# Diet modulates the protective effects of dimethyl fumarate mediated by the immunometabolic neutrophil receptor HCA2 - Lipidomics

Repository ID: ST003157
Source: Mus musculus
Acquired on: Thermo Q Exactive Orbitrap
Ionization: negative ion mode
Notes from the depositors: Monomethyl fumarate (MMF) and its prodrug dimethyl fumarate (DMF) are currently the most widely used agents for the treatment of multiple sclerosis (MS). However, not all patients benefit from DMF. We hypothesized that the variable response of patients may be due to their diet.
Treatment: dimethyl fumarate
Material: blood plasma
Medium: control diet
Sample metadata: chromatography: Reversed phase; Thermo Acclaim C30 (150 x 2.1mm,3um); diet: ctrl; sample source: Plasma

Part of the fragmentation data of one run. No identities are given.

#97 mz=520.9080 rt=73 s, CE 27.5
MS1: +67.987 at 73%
91.9732; 1.00 / 98.0341; 0.45 / 272.3431; 0.46 / 273.7048; 0.49

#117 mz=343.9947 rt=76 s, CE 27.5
91.9737; 0.30 / 103.9215; 0.28 / 154.0518; 0.15 / 227.9844; 0.20 / 249.2921; 0.13 / 256.0162; 0.49 / 274.0260; 0.19 / 300.0054; 1.00 / 327.2861; 0.14 / 343.9949; 0.68

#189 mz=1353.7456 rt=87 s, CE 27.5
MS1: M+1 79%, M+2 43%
102.0500; 0.61 / 255.9675; 0.74 / 326.3644; 0.74 / 578.6517; 0.79 / 1117.2504; 1.00

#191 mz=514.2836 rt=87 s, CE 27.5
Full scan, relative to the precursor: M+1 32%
91.9721; 0.04 / 91.9787; 0.03 / 122.9609; 0.01 / 514.2844; 1.00

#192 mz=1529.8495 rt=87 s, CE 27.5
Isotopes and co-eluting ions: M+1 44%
132.5670; 0.74 / 245.1305; 0.73 / 581.4996; 0.77 / 722.5466; 0.80 / 875.0759; 0.83 / 889.7275; 1.00

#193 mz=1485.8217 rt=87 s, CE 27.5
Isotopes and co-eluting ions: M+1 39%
168.8984; 0.75 / 182.8965; 0.75 / 248.8184; 0.79 / 595.9843; 0.98 / 614.8229; 1.00 / 742.2656; 0.87

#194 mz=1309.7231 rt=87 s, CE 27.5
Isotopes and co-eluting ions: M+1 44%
91.9721; 1.00 / 91.9787; 0.96 / 94.8725; 0.19 / 320.2922; 0.26 / 398.1822; 0.30 / 481.7550; 0.27 / 957.9170; 0.29 / 1158.4592; 0.32

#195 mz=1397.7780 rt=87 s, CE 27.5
108.5635; 0.79 / 176.6216; 0.81 / 381.1889; 0.85 / 834.0179; 1.00

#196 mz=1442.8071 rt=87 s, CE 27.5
161.9896; 0.87 / 236.2459; 0.91 / 435.8477; 0.89 / 757.0226; 1.00 / 936.0620; 0.98

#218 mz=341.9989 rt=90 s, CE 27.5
66.8930; 0.08 / 85.9307; 0.13 / 91.9741; 0.18 / 101.9261; 0.20 / 132.8249; 0.10 / 156.9684; 0.13 / 225.9888; 0.22 / 254.0201; 0.51 / 254.0439; 0.11 / 268.7148; 0.11 / 272.0298; 0.15 / 298.0103; 1.00 / 341.9990; 0.71

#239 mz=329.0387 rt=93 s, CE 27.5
96.9935; 0.15 / 155.0157; 0.16 / 171.1035; 0.10 / 175.0215; 0.12 / 199.1347; 0.16 / 201.1139; 0.18 / 211.1346; 0.11 / 214.0042; 0.30 / 229.1451; 0.07 / 231.0126; 0.20 / 241.0605; 0.08 / 267.0300; 0.10 / 283.0249; 0.28 / 285.0407; 0.10 / 301.0355; 1.00 / 309.0408; 0.14 / 311.0198; 0.77 / 311.2229; 0.09

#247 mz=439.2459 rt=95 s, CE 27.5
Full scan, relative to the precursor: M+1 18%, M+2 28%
64.0628; 0.43 / 77.9771; 0.43 / 91.9753; 1.00 / 258.0424; 0.54 / 296.9026; 0.51 / 315.1634; 0.56

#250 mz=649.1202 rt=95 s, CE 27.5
56.9429; 0.09 / 91.9771; 0.36 / 225.0870; 0.21 / 291.0830; 0.36 / 310.2578; 0.13 / 313.0656; 0.80 / 326.7321; 0.12 / 357.0297; 1.00

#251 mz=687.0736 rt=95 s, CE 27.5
50.0707; 0.15 / 91.9772; 0.46 / 136.9418; 0.20 / 225.0851; 0.30 / 291.0587; 0.25 / 295.2328; 0.25 / 313.0663; 1.00 / 335.0486; 0.40 / 405.7454; 0.23 / 475.9819; 0.22 / 591.0576; 0.29

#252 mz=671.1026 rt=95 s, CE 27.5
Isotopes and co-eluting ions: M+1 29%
55.0332; 0.23 / 91.9734; 0.67 / 146.1116; 0.28 / 146.1262; 0.24 / 291.0574; 0.63 / 313.0664; 0.73 / 335.0481; 1.00 / 431.3759; 0.32 / 543.1657; 0.26 / 563.5327; 0.27 / 565.0584; 0.28

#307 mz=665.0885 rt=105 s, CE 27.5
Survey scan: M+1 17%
91.9766; 0.26 / 125.0618; 0.17 / 241.0598; 0.20 / 265.7273; 0.15 / 291.0837; 1.00 / 313.0653; 0.44 / 373.0065; 0.20

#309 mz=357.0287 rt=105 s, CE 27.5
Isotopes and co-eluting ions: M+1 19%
135.1272; 0.03 / 245.0527; 0.07 / 247.0586; 0.03 / 285.0443; 0.08 / 289.0420; 0.05 / 329.0356; 0.08 / 357.0294; 1.00

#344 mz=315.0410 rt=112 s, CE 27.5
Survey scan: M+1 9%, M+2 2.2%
91.9741; 0.01 / 199.0311; 0.02 / 227.0627; 0.02 / 229.0415; 0.01 / 271.0233; 0.01 / 271.0519; 0.13 / 289.0625; 0.04 / 315.0418; 1.00

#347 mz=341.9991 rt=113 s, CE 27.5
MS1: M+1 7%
91.9732; 0.15 / 91.9783; 0.12 / 101.9256; 0.12 / 105.0375; 0.10 / 124.0904; 0.11 / 210.0303; 0.12 / 225.9883; 0.20 / 242.9979; 0.10 / 244.0004; 0.13 / 254.0198; 0.50 / 298.0103; 1.00 / 302.2934; 0.11 / 342.0024; 0.65

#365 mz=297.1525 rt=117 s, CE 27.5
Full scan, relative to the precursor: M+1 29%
91.9757; 0.02 / 113.1275; 0.01 / 183.0134; 0.02 / 278.0853; 0.01 / 297.1530; 1.00

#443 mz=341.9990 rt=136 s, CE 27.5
91.9739; 0.37 / 101.9259; 0.22 / 254.0207; 0.39 / 298.0094; 1.00 / 342.0005; 0.59

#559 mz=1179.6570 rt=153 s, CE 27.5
91.9722; 0.57 / 91.9773; 1.00 / 154.1535; 0.41 / 327.2362; 0.57 / 367.9222; 0.44 / 510.9693; 0.46 / 552.3126; 0.99 / 662.9504; 0.51

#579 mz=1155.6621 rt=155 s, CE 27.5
80.0337; 0.20 / 91.9733; 1.00 / 132.9847; 0.22 / 224.0730; 0.30 / 231.9424; 0.24 / 283.2440; 0.46 / 303.2342; 0.94 / 327.2332; 0.69 / 388.3051; 0.21 / 470.5291; 0.26 / 488.3718; 0.22 / 528.3145; 0.79 / 552.3131; 0.82 / 571.2474; 0.28 / 772.3428; 0.23 / 784.0007; 0.26

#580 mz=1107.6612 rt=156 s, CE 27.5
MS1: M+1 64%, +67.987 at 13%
91.9743; 0.06 / 224.0700; 0.19 / 242.0805; 0.05 / 259.2426; 0.05 / 279.2329; 1.00 / 303.2329; 0.97 / 504.3097; 0.75 / 528.3098; 0.75 / 528.3931; 0.02

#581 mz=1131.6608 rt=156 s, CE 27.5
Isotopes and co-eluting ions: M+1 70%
91.9771; 0.05 / 224.0698; 0.14 / 242.0811; 0.06 / 259.2435; 0.06 / 279.2332; 0.15 / 283.2441; 0.03 / 303.2330; 1.00 / 327.2330; 0.08 / 504.3102; 0.09 / 528.3097; 0.82 / 552.3088; 0.10

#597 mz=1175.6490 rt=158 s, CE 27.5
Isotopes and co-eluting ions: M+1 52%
91.9743; 0.46 / 112.9873; 1.00 / 153.0616; 0.08 / 153.0738; 0.08 / 154.1721; 0.07 / 196.1615; 0.08 / 219.2314; 0.08 / 303.2344; 0.18 / 347.1692; 0.09 / 355.7492; 0.08 / 1154.4984; 0.10

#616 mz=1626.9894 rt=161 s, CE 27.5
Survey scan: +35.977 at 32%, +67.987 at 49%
120.4659; 0.03 / 139.1503; 0.04 / 149.3234; 0.04 / 224.0708; 0.08 / 279.2330; 0.87 / 290.2009; 0.06 / 303.1708; 0.06 / 303.2334; 0.28 / 402.1022; 0.06 / 405.1232; 0.05 / 413.9580; 0.07 / 504.3103; 1.00 / 528.3093; 0.57 / 678.2211; 0.06 / 1572.1416; 0.10

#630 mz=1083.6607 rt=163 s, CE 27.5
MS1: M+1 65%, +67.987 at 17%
224.0699; 0.09 / 242.0805; 0.02 / 279.2331; 1.00 / 504.3100; 0.94

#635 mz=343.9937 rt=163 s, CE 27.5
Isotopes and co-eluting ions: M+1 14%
91.9766; 0.20 / 103.9215; 0.16 / 104.9296; 0.09 / 158.9633; 0.17 / 167.9636; 0.06 / 226.9764; 0.08 / 227.9847; 0.22 / 239.0482; 0.06 / 245.9944; 0.14 / 254.0099; 0.08 / 256.0157; 0.49 / 258.2399; 0.05 / 261.9267; 0.06 / 271.9732; 0.10 / 274.0258; 0.08 / 300.0051; 1.00 / 325.9951; 0.06 / 343.9950; 0.62

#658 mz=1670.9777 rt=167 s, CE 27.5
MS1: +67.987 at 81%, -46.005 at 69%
120.4510; 0.43 / 367.2214; 0.80 / 393.4775; 0.80 / 422.7315; 0.70 / 442.3158; 0.85 / 1215.2968; 0.94 / 1333.2092; 1.00

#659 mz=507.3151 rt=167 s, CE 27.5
91.9741; 0.36 / 160.8537; 0.13 / 170.1373; 0.15 / 219.8347; 0.14 / 279.2338; 0.39 / 280.2362; 1.00 / 280.9791; 0.16 / 281.2385; 0.60 / 282.2422; 0.61

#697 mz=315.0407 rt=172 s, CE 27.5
63.8656; 0.02 / 88.2022; 0.02 / 89.2115; 0.02 / 93.7229; 0.02 / 100.5015; 0.02 / 182.3629; 0.02 / 271.0517; 0.13 / 289.0627; 0.05 / 315.0416; 1.00

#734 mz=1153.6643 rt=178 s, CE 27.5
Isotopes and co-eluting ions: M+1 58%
91.9769; 1.00 / 112.9872; 0.47 / 163.0962; 0.17 / 248.1992; 0.17 / 266.8363; 0.16 / 691.4945; 0.18 / 699.1465; 0.18 / 855.7354; 0.19

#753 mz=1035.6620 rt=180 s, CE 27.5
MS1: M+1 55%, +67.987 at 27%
91.9771; 0.02 / 224.0697; 0.05 / 255.2334; 1.00 / 480.3099; 0.79

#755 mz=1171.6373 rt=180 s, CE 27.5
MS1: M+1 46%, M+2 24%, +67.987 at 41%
91.9730; 0.09 / 91.9778; 0.07 / 112.9872; 1.00 / 663.4526; 0.07

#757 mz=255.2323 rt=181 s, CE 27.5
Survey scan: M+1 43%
91.9747; 0.01 / 172.2230; 0.01 / 255.2333; 1.00

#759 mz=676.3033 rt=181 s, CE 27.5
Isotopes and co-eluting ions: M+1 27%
65.1282; 0.49 / 71.1539; 0.60 / 76.5005; 0.57 / 79.4714; 0.57 / 91.9741; 1.00 / 114.2591; 0.77 / 245.6743; 0.61

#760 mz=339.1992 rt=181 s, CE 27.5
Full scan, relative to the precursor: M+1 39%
79.0035; 0.02 / 84.8860; 0.01 / 91.9772; 0.01 / 163.1104; 0.01 / 168.0462; 0.01 / 183.0132; 0.03 / 186.1833; 0.02 / 339.1999; 1.00

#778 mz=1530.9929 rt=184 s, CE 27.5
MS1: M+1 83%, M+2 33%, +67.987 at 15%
224.0701; 0.06 / 255.2332; 0.79 / 480.3098; 1.00

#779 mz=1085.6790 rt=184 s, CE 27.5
91.9734; 1.00 / 255.2330; 0.96 / 261.2406; 0.23 / 298.6736; 0.28 / 305.2493; 0.88 / 480.3106; 0.95 / 530.3231; 0.66 / 634.7950; 0.28 / 872.1970; 0.30 / 995.9767; 0.29

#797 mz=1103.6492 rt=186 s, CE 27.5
91.9732; 0.05 / 91.9784; 0.03 / 112.9872; 1.00 / 209.0522; 0.02 / 255.2322; 0.13 / 305.0827; 0.03 / 432.2255; 0.03 / 480.3100; 0.18

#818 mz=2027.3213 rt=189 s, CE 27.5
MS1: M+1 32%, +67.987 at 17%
224.0697; 0.04 / 255.2334; 0.53 / 256.2370; 0.05 / 480.3100; 1.00 / 481.3142; 0.12 / 540.3325; 0.02

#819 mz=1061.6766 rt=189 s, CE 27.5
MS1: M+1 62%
91.9765; 0.06 / 224.0701; 0.08 / 242.0803; 0.03 / 255.2334; 0.68 / 281.2487; 1.00 / 480.3100; 0.81 / 480.3810; 0.03 / 506.2505; 0.04 / 506.3256; 0.65

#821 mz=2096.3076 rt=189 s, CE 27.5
173.6325; 0.06 / 181.0507; 0.06 / 204.8134; 0.07 / 253.5650; 0.07 / 255.2344; 0.51 / 256.2368; 0.10 / 313.1948; 0.08 / 480.3090; 1.00 / 481.3149; 0.33 / 490.3539; 0.09 / 897.4678; 0.10 / 964.6139; 0.10 / 1699.6500; 0.12

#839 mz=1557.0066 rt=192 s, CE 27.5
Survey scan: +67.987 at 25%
115.0303; 0.02 / 186.0225; 0.03 / 224.0699; 0.06 / 255.2335; 0.53 / 272.4885; 0.02 / 281.2497; 0.36 / 480.3095; 1.00 / 506.3255; 0.44 / 773.5208; 0.03 / 920.4399; 0.04 / 951.7051; 0.03

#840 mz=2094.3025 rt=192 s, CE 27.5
155.0067; 0.23 / 165.8394; 0.27 / 171.0020; 0.23 / 255.2339; 0.83 / 281.6907; 0.30 / 289.5840; 0.32 / 300.8588; 0.32 / 480.3088; 1.00 / 556.7699; 0.35 / 579.4010; 0.36 / 602.8199; 0.39 / 719.5175; 0.40 / 947.6191; 0.44 / 1300.4357; 0.47 / 1315.9312; 0.51

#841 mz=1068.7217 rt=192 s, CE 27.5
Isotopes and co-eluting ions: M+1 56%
91.9728; 0.11 / 91.9790; 0.05 / 224.0699; 0.13 / 242.0800; 0.03 / 255.2333; 0.80 / 271.7232; 0.04 / 272.1558; 0.03 / 288.2928; 0.83 / 357.3352; 0.03 / 466.7481; 0.04 / 480.3097; 0.96 / 513.3696; 1.00 / 835.7728; 0.03

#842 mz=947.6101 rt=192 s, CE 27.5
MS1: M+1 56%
91.9725; 0.05 / 91.9788; 0.05 / 121.8714; 0.02 / 196.0390; 0.10 / 214.0495; 0.02 / 255.2332; 1.00 / 452.2784; 0.49 / 452.3419; 0.02 / 640.6124; 0.02

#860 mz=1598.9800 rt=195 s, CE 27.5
112.9873; 0.52 / 114.8056; 0.50 / 118.4968; 0.46 / 181.6596; 0.60 / 187.6729; 0.58 / 213.4488; 0.62 / 221.0549; 0.56 / 230.1438; 0.58 / 681.5040; 0.90 / 765.2708; 0.86 / 851.7151; 1.00

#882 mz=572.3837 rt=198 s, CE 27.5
91.9760; 0.06 / 151.8830; 0.02 / 152.9966; 0.02 / 192.1455; 0.02 / 195.8693; 0.02 / 218.2362; 0.03 / 224.0703; 0.11 / 287.2532; 0.03 / 287.2864; 1.00 / 287.3195; 0.03 / 397.3781; 0.02 / 512.3638; 0.29

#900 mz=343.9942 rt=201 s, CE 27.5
53.9095; 0.05 / 88.0090; 0.06 / 91.9737; 0.12 / 103.9215; 0.21 / 158.9631; 0.16 / 227.9856; 0.14 / 256.0148; 0.42 / 260.2419; 0.07 / 300.0052; 1.00 / 333.7087; 0.07 / 343.9942; 0.61

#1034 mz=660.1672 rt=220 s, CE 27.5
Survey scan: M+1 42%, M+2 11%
66.9098; 0.03 / 91.9724; 0.04 / 91.9770; 0.06 / 511.1600; 0.20 / 526.1827; 0.22 / 570.1715; 0.42 / 602.1627; 1.00

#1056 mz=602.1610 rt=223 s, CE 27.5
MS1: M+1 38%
51.0790; 0.32 / 63.9405; 0.36 / 91.9727; 0.89 / 91.9781; 1.00 / 253.7987; 0.41 / 417.8347; 0.54 / 511.1568; 0.43 / 516.4429; 0.51 / 527.5060; 0.50 / 602.1668; 0.86

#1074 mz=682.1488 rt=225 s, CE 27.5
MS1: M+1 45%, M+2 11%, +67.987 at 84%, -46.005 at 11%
78.0638; 0.19 / 91.9760; 0.79 / 208.8619; 0.20 / 261.0518; 0.22 / 262.0425; 0.22 / 354.2081; 0.21 / 388.1512; 0.19 / 416.3492; 0.20 / 438.9565; 0.25 / 624.1483; 1.00

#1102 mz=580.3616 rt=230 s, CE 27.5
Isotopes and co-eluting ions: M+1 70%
57.9082; 0.07 / 91.9730; 0.14 / 91.9782; 0.10 / 122.8612; 0.08 / 135.1327; 0.08 / 140.9802; 0.08 / 199.8093; 0.09 / 224.0697; 0.16 / 295.2642; 1.00 / 322.3061; 0.09 / 427.6886; 0.09 / 520.3427; 0.30

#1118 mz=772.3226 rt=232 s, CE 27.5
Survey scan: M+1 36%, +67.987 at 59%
91.9726; 0.49 / 91.9777; 0.52 / 112.9872; 1.00 / 191.7882; 0.29 / 284.9103; 0.28 / 551.6441; 0.35 / 595.1137; 0.28

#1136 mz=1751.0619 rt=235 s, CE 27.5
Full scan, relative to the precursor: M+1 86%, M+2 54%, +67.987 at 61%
130.1386; 0.41 / 183.2003; 0.45 / 186.6048; 0.42 / 246.2633; 0.62 / 310.3632; 0.62 / 344.5176; 0.65 / 508.3453; 0.76 / 625.8189; 0.69 / 903.6992; 0.71 / 1354.2473; 1.00

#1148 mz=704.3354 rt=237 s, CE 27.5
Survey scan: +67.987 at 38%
58.0766; 0.27 / 91.9767; 1.00 / 227.0146; 0.32 / 522.2750; 0.32

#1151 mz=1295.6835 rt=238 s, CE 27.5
91.9723; 0.51 / 91.9785; 0.61 / 112.9873; 1.00 / 187.1552; 0.19 / 310.3626; 0.20 / 368.1369; 0.20 / 970.2651; 0.24

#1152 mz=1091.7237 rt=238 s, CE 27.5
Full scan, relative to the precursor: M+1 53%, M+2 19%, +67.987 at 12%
91.9782; 0.02 / 224.0698; 0.07 / 283.2645; 0.92 / 508.3412; 1.00

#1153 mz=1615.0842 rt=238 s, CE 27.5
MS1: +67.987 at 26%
224.0699; 0.04 / 283.2644; 0.68 / 508.3412; 1.00

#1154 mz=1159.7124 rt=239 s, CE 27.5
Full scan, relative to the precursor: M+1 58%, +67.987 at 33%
91.9730; 0.11 / 91.9792; 0.04 / 112.9871; 1.00 / 283.2646; 0.16 / 508.3416; 0.17 / 640.6202; 0.02

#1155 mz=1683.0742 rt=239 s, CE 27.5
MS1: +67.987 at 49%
116.2082; 0.07 / 149.9608; 0.08 / 178.8917; 0.09 / 197.8530; 0.10 / 223.1566; 0.12 / 236.4318; 0.12 / 260.2739; 0.11 / 283.2644; 0.66 / 508.3429; 1.00 / 509.3441; 0.47 / 976.0767; 0.17

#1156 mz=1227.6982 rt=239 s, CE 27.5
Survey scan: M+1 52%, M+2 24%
91.9724; 0.15 / 91.9787; 0.16 / 112.9873; 1.00 / 145.9028; 0.05 / 331.2656; 0.05 / 342.2456; 0.07 / 508.3412; 0.08 / 529.7679; 0.07 / 885.8434; 0.08

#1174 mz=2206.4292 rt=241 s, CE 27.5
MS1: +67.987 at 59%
160.4544; 0.04 / 175.9415; 0.04 / 228.5900; 0.04 / 283.2173; 0.05 / 283.2649; 0.56 / 336.1053; 0.05 / 508.3412; 1.00 / 509.3451; 0.14 / 758.4354; 0.07 / 894.4493; 0.06 / 1512.1243; 0.07

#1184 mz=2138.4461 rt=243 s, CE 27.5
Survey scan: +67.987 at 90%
224.0702; 0.04 / 283.2323; 0.03 / 283.2644; 0.58 / 284.2681; 0.05 / 508.3413; 1.00 / 509.3469; 0.13 / 568.3646; 0.03

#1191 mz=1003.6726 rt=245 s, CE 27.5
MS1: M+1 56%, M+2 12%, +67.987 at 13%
91.9765; 0.03 / 196.0385; 0.10 / 283.2329; 0.03 / 283.2646; 1.00 / 480.3100; 0.42

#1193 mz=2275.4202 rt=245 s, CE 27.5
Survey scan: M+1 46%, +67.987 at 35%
283.2649; 0.36 / 508.3430; 1.00 / 1109.2767; 0.38 / 1646.9620; 0.37

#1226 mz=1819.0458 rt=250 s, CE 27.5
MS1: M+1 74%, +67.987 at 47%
149.9198; 0.64 / 170.0262; 0.60 / 236.1465; 0.72 / 246.0883; 0.74 / 247.1373; 0.98 / 403.8675; 0.83 / 487.1950; 1.00 / 665.1113; 0.93

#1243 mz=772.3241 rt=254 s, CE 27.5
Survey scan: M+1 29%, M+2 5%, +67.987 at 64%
91.9757; 1.00 / 111.9635; 0.31 / 111.9773; 0.30 / 112.9874; 0.51 / 228.2514; 0.34 / 263.8681; 0.32 / 467.9269; 0.33

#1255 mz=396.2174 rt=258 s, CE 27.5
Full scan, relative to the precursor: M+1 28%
54.0292; 0.01 / 57.9123; 0.01 / 91.9722; 0.03 / 91.9781; 0.03 / 396.2181; 1.00

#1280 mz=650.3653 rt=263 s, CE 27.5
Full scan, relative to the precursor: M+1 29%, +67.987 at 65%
74.9286; 0.41 / 80.0331; 0.40 / 91.9773; 1.00 / 112.9869; 0.75 / 175.0133; 0.45 / 258.1285; 0.43 / 317.1572; 0.43 / 348.8749; 0.45 / 444.3130; 0.49

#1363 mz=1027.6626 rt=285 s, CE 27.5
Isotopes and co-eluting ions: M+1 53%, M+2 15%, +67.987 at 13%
91.9750; 0.37 / 113.0258; 0.25 / 168.0449; 0.29 / 184.0285; 0.21 / 203.9855; 0.20 / 223.2193; 0.21 / 232.1000; 0.21 / 244.0998; 0.21 / 591.6461; 0.22 / 1027.6598; 1.00

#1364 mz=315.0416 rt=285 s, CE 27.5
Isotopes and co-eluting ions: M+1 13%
91.9754; 0.03 / 209.9336; 0.02 / 271.0524; 0.12 / 289.0629; 0.04 / 315.0419; 1.00
